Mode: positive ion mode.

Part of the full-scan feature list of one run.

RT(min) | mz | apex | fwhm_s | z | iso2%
5.34 | 114.976 | 1.2e1 | 5 | - | -
5.34 | 801.207 | 1.4e1 | 4 | - | -
5.34 | 112.955 | 1.2e1 | 8 | - | -
5.34 | 143.956 | 1.0e1 | 7 | - | -
5.34 | 853.233 | 8.1e0 | 3 | - | -
5.35 | 186.959 | 4.1e1 | 9 | - | -
5.36 | 171.994 | 1.3e1 | 4 | - | -
5.36 | 117.960 | 7.1e0 | 5 | - | -
5.39 | 836.280 | 9.1e0 | 5 | - | -
5.39 | 102.015 | 7.5e0 | 11 | - | -
5.39 | 208.948 | 5.1e0 | 4 | - | -
5.39 | 141.961 | 3.8e1 | 16 | - | -
5.39 | 111.982 | 1.8e1 | 6 | - | -
5.39 | 236.186 | 6.1e0 | 4 | - | -
5.41 | 520.238 | 3.0e1 | 6 | - | -
5.41 | 112.960 | 8.3e0 | 3 | - | -
5.41 | 143.041 | 5.1e0 | 4 | - | -
5.42 | 112.016 | 2.7e1 | 18 | - | -
5.42 | 117.964 | 1.0e1 | 3 | - | -
5.45 | 111.526 | 7.1e0 | 6 | - | -
5.45 | 171.994 | 1.3e1 | 8 | - | -
5.45 | 102.031 | 4.1e0 | 3 | - | -
5.47 | 158.003 | 2.2e1 | 7 | - | -
5.47 | 126.959 | 6.1e0 | 7 | - | -
5.47 | 149.962 | 5.3e0 | 4 | - | -
5.47 | 101.056 | 3.0e0 | 4 | - | -
5.48 | 156.963 | 1.2e1 | 5 | - | -
5.48 | 677.205 | 9.1e0 | 6 | - | -
5.48 | 236.169 | 6.1e0 | 4 | - | -
5.49 | 115.969 | 1.6e1 | 4 | - | -
5.49 | 131.975 | 5.1e0 | 4 | - | -
5.49 | 100.012 | 4.1e0 | 6 | - | -
5.50 | 169.982 | 1.7e1 | 5 | - | -
5.50 | 114.975 | 1.0e1 | 5 | - | -
5.51 | 745.207 | 2.7e1 | 4 | - | -
5.51 | 495.139 | 1.7e1 | 3 | - | -
5.52 | 754.262 | 3.7e1 | 4 | - | -
5.53 | 671.206 | 2.3e1 | 3 | - | -
5.53 | 772.213 | 2.2e1 | 4 | - | -
5.54 | 721.239 | 2.6e1 | 5 | - | -
